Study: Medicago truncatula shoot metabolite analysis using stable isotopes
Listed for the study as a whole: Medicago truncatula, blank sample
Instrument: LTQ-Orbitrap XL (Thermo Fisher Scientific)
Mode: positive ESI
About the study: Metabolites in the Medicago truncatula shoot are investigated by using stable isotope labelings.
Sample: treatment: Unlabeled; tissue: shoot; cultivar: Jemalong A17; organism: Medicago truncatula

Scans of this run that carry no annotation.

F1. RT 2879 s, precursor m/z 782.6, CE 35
722.4 999
723.5 291
598.7 130
502.5 117
599.6 83
721.4 77
520.3 54
701.2 42
598.0 38
764.5 24
585.2 20

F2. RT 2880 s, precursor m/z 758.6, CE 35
599.5 999
600.5 444
601.5 104
739.5 74
711.4 60
740.5 39
721.7 36
461.4 31
615.4 28
479.4 26
602.4 24
712.5 21

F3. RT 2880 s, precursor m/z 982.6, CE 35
613.5 999
595.7 216
335.3 177
521.6 72
337.5 53
503.6 52
539.5 37
333.5 34
543.6 32
529.5 26

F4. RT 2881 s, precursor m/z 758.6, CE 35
599.5 999
600.6 476
601.5 126
739.3 95
721.7 58
679.6 43
711.3 33
496.5 31
461.4 29
695.5 27
502.6 27
740.4 25

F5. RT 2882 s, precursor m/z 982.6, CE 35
613.6 999
595.5 246
335.3 203
521.4 87
337.5 66
503.6 58
333.4 48
539.5 41
543.6 27
529.5 22
317.5 21
517.5 20

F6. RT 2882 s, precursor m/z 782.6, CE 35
722.4 999
723.4 356
721.5 199
598.4 161
520.4 105
502.5 86
599.6 77
641.4 31
501.3 24
702.3 21
565.5 20

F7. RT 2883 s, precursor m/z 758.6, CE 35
599.5 999
600.5 445
601.6 109
711.2 51
739.6 47
461.4 38
721.4 24
740.6 21

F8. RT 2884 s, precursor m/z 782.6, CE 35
722.4 999
723.5 301
502.5 125
520.4 87
598.6 76
599.6 45
597.5 39
641.4 28
764.0 22

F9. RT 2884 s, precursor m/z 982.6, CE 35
613.6 999
595.5 268
335.2 181
521.6 87
337.4 55
539.5 53
543.5 52
503.5 51
333.4 31
489.6 24
475.5 23

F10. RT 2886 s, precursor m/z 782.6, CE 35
722.5 999
721.9 336
723.4 335
598.6 198
502.5 126
520.3 61
597.5 47
764.2 43
599.6 34
632.9 22

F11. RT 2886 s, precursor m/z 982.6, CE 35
613.5 999
595.5 255
335.3 198
521.5 80
337.4 69
503.7 54
539.6 43
333.3 37
543.4 27
489.4 26
529.6 22
557.6 21
757.3 21

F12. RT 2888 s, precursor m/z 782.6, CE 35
722.5 999
723.4 290
598.6 113
502.4 102
721.5 102
520.5 69
597.7 45
599.5 43
719.0 26
763.7 21

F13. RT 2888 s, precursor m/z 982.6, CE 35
613.5 999
595.7 235
335.3 187
521.5 92
337.4 67
503.5 55
333.5 47
539.5 34
595.0 28
757.3 23
317.4 23
543.5 22

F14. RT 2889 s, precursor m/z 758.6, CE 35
599.5 999
600.5 458
601.6 108
711.4 66
502.8 51
739.5 41
740.4 39
496.4 33
478.4 26
721.5 24
679.4 24
695.3 24
713.2 20

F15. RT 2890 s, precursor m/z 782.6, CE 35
722.5 999
723.5 314
721.8 179
598.6 178
502.5 113
520.3 60
599.5 46
764.4 26
586.8 24
597.6 20

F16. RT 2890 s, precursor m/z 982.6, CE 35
613.5 999
595.6 307
335.3 184
521.5 99
337.3 62
503.5 61
539.5 50
333.4 39
489.5 26
317.4 24
543.5 24
757.4 21

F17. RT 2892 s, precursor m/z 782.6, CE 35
722.5 999
723.5 352
721.7 226
598.6 113
502.5 67
520.4 46
597.9 38
599.5 33
641.5 22
519.8 21

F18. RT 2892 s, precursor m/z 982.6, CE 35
613.5 999
595.5 266
335.3 241
521.6 77
337.4 50
539.6 50
503.5 46
529.4 33
333.5 32
543.6 29
757.3 22
489.4 22

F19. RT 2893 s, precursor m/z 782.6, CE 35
723.3 999
724.6 602
502.6 483
503.5 390
520.4 343
738.7 170
747.5 168
380.8 137
589.8 131
765.7 129
600.5 128
479.5 122
755.6 114
298.3 109

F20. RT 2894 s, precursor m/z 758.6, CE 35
599.5 999
600.6 435
601.5 99
739.5 56
711.3 38
712.6 33
713.5 27
695.4 25
740.5 20

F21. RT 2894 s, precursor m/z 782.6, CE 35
722.5 999
723.5 354
598.6 173
721.8 128
502.4 103
599.6 60
520.4 59
641.6 37
597.5 29
764.4 22
763.4 22
719.0 21

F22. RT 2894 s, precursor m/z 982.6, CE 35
613.6 999
595.5 249
335.3 208
521.5 78
337.4 55
503.5 51
333.3 36
539.5 34
757.4 26
529.5 23
543.5 23
489.6 23
531.5 20

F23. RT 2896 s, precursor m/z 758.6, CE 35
599.6 999
600.5 401
601.6 128
711.4 71
496.4 43
599.0 36
502.4 30
739.4 28
713.2 25
721.5 23
501.2 23
712.3 21

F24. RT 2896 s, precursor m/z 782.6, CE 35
722.5 999
723.5 319
721.7 226
598.6 178
502.5 100
599.5 53
520.2 49
597.6 33
641.5 27
607.6 27
684.6 26
701.3 25
764.4 25
683.4 23

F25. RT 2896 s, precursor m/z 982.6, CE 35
613.5 999
595.5 281
335.4 245
521.5 110
503.4 61
337.4 60
333.4 42
539.6 36
317.4 32
529.4 31
489.6 24
451.5 22
531.4 22
461.5 22

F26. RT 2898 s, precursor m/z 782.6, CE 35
722.4 999
723.4 371
721.5 142
598.6 128
502.5 126
599.5 114
520.4 62
597.5 43
764.5 37
719.6 31
697.7 22
736.3 21

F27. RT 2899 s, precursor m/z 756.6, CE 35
599.6 999
598.9 148
711.4 21

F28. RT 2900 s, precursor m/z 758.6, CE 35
599.5 999
600.6 439
601.6 109
711.3 58
739.4 47
740.4 27
502.6 26
713.2 23
679.4 22

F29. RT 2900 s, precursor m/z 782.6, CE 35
722.5 999
723.5 348
721.8 201
502.4 91
599.6 87
598.6 85
520.5 64
597.7 55
641.4 47
585.6 34
764.6 30
719.3 26
700.5 23
353.5 22

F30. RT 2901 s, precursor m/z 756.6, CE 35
599.7 999
599.0 300
711.3 24

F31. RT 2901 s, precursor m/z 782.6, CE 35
723.7 999
724.6 830
502.5 501
642.5 346
503.5 294
629.8 210
520.4 206
586.8 202
493.7 198
765.8 187
722.9 167
541.1 160
740.6 153
702.3 148

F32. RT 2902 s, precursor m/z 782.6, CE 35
722.4 999
723.5 355
598.6 169
599.6 88
502.3 87
721.4 77
520.5 72
641.6 38
597.6 32
584.9 27
719.5 26
764.9 25
736.2 21

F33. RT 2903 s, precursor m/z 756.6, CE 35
599.5 999
598.8 104
711.3 22

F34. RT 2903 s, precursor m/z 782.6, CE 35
723.6 999
724.4 942
521.2 907
765.5 825
600.6 709
520.3 670
502.2 602
461.4 482
690.1 392
576.6 357
450.3 340
586.7 338
671.6 337
685.7 337

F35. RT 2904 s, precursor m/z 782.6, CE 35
722.4 999
723.5 309
598.6 126
502.4 95
599.7 71
763.6 44
520.2 36
597.7 29

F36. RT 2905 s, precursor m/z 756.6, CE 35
599.4 999
475.4 28
711.4 25

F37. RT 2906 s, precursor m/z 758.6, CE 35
599.5 999
600.5 384
601.6 121
711.2 34
489.6 33
713.5 28
502.6 21

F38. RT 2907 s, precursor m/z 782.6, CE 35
722.4 999
723.5 420
502.4 122
598.5 110
520.3 72
719.3 49
683.5 37
641.6 35
576.6 33
467.3 30
599.5 29
718.4 25

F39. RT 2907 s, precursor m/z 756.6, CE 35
599.5 999

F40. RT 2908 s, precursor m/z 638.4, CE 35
497.4 999
241.2 93

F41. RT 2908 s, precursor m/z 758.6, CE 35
599.5 999
600.5 393
601.5 92
713.1 51
711.4 50
695.4 24
679.4 24
502.5 21

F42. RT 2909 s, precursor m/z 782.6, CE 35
722.5 999
723.4 345
721.7 228
598.6 136
599.6 84
502.4 81
520.5 80
597.6 31
717.8 22
437.2 21

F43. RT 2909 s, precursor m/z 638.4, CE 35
497.5 999
241.3 83

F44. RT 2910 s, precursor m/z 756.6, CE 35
599.4 999
475.3 22

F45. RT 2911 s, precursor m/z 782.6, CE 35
722.5 999
723.4 382
721.7 149
598.4 143
502.5 125
520.4 78
599.5 71
641.5 32
597.4 31
576.5 27
701.4 24

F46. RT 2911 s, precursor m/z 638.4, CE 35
497.5 999
241.3 89

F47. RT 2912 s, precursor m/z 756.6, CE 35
599.5 999
711.3 24

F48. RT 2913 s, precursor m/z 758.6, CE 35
599.5 999
600.5 358
601.6 78
711.1 34
496.4 22
712.8 22
502.6 21

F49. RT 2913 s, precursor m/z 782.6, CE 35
722.4 999
723.6 223
598.5 124
502.5 121
641.6 40
599.6 37
520.3 36
455.2 26
576.4 25

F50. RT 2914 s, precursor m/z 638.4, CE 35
497.5 999
241.2 79

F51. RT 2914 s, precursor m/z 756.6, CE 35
599.6 999
598.9 115
711.1 28
475.3 21

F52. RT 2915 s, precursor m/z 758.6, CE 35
599.5 999
600.5 444
601.5 125
711.3 42
602.5 31
721.9 29
496.4 29
502.5 24
712.2 23
739.6 20

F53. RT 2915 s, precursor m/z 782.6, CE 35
722.5 999
723.5 340
721.9 153
502.5 122
598.6 74
599.6 62
520.5 49
597.9 36
642.0 32
718.7 31
763.5 24
736.5 22
737.3 21
460.0 20

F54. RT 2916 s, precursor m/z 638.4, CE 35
497.4 999
241.3 96

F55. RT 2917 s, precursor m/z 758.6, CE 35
599.5 999
600.5 410
601.6 93
711.0 34
502.4 24
496.5 22

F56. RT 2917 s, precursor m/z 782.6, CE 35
722.4 999
723.5 374
598.5 95
502.3 90
599.5 52
520.5 49
597.8 39
764.5 33
763.7 25

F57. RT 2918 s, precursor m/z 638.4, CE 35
497.4 999
241.3 103

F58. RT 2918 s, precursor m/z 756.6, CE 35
599.5 999

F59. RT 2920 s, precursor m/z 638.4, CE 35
497.4 999
241.2 89

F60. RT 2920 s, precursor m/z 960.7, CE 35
681.4 999
682.4 744
573.5 651
591.4 511
335.3 379
313.4 366
317.4 114
798.6 85
519.4 59
683.4 40
797.6 40
520.5 33
499.6 25

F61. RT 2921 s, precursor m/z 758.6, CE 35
599.5 999
600.5 437
601.5 91
739.6 42
711.3 42
615.4 24
496.4 23
519.4 21

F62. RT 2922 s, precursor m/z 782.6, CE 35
722.5 999
723.5 326
502.5 139
598.5 133
721.5 117
520.6 70
599.5 66
597.4 28
683.5 23

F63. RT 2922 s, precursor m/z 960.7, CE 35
681.4 999
573.5 934
682.4 750
591.4 493
313.3 424
335.4 419
317.4 70
798.7 58
519.5 57
797.5 46
520.5 39
683.5 29
405.4 28
517.5 23

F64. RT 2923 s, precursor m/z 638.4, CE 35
497.4 999
241.3 99

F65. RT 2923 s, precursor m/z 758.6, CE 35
599.5 999
600.5 437
601.6 87
711.3 43
712.3 30
489.5 24
713.3 21

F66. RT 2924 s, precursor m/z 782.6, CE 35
722.6 999
723.6 485
722.0 365
598.6 163
502.5 133
599.6 114
557.5 110
520.6 56
700.6 52
765.1 50
575.7 44
708.6 37
297.3 35
597.5 32

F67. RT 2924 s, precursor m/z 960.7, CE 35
681.5 999
573.5 748
591.4 476
682.4 445
313.4 355
335.3 319
317.3 84
797.7 63
519.5 54
798.6 45
683.4 35
735.4 25

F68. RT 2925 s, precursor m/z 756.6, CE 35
599.5 999
711.3 26

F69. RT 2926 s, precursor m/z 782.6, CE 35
722.5 999
723.4 287
721.7 227
502.4 126
599.5 99
598.5 81
520.5 77
557.5 72
737.2 53
701.5 46
539.5 44
597.5 38
719.2 34
642.0 33

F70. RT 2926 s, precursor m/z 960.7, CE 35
681.5 999
573.5 679
591.3 490
313.4 351
682.5 323
335.4 308
317.3 75
519.4 54
798.7 40
797.6 38
520.6 25
405.3 24
683.5 21
735.5 20

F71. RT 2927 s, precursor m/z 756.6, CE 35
599.5 999
598.3 43
711.3 23

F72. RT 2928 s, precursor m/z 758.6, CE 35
599.5 999
600.6 430
601.5 95
711.3 67
502.5 37
713.2 27
712.4 24

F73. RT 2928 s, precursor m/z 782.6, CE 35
722.4 999
723.5 278
721.7 163
598.6 152
502.5 108
719.0 76
520.5 67
557.3 53
599.6 36
525.4 24
597.7 24
701.5 21

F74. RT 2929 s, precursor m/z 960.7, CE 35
573.5 999
681.4 790
591.4 679
335.3 441
313.3 428
682.5 400
317.3 126
519.4 54
797.7 50
798.6 38
499.6 33
717.4 25

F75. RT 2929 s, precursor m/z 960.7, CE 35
573.5 999
591.4 802
313.4 518
335.3 500
682.4 474
681.4 232
574.5 232
592.5 165
683.5 151
317.3 113
314.4 72
336.4 59
798.5 40
520.4 31

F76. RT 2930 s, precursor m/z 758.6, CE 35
599.5 999
600.5 469
601.5 97
598.8 66
711.1 46
713.2 28
479.2 26
502.4 24
695.2 23
519.4 21

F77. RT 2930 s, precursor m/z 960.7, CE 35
573.5 999
591.4 612
681.5 609
313.3 458
335.4 439
682.5 338
317.4 129
519.4 47
797.8 44
798.6 30
520.5 28
499.7 27
683.5 25
517.4 22

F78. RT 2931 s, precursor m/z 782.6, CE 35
722.5 999
723.5 260
598.6 148
502.3 89
721.4 65
557.4 62
599.6 55
520.3 53
597.8 38
539.5 31

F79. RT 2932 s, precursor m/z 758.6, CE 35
599.6 999
600.6 436
601.7 80
502.5 35
739.5 26
711.1 24
713.5 20

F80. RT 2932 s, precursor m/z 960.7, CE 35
573.6 999
591.5 660
313.4 475
335.3 445
681.4 329
682.5 250
317.4 120
590.8 77
798.7 32

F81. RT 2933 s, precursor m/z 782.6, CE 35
722.4 999
723.5 267
721.6 143
502.4 116
598.6 104
520.6 85
557.4 77
539.6 34
719.6 30
597.8 27
599.5 24
764.0 22

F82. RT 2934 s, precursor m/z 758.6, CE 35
599.5 999
600.5 350
601.5 69
711.3 58
502.6 26
740.0 25
695.2 23

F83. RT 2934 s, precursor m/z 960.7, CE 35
573.6 999
591.5 698
335.3 478
313.3 468
681.4 256
682.5 210
317.4 125
499.5 32
798.7 29

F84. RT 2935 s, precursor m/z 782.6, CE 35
722.5 999
723.5 380
721.7 166
598.6 160
502.6 119
520.3 91
557.4 79
539.4 51
297.3 38
764.5 33
335.4 26
701.1 26
529.6 24
575.5 24

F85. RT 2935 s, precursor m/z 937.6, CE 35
681.4 999
659.5 519
775.6 87
682.4 65
519.4 60
497.5 40
660.5 31

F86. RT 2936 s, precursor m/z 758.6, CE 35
599.5 999
600.5 372
601.6 74
712.2 28

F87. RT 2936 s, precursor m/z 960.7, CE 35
573.5 999
591.4 674
313.3 501
335.3 483
681.5 306
682.4 150
317.4 124
517.5 30
798.5 26
499.5 23
797.7 20
683.4 20

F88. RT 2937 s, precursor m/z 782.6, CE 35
722.6 999
723.4 437
721.9 389
557.6 238
502.4 184
598.5 141
520.5 82
539.6 71
335.4 51
719.4 50
599.4 46
390.4 44
527.4 39
511.6 35

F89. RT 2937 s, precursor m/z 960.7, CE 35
573.5 999
591.4 771
335.3 479
313.3 464
682.5 143
681.6 123
317.3 102
574.6 70
592.5 52
683.6 42
314.3 25
798.6 24

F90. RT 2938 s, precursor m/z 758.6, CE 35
599.5 999
600.5 466
601.5 80
711.1 58
740.5 35
496.5 29
502.4 25
713.3 20

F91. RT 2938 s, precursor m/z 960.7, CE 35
573.6 999
591.4 759
313.3 494
335.3 480
681.4 290
682.4 125
317.4 124
499.6 24
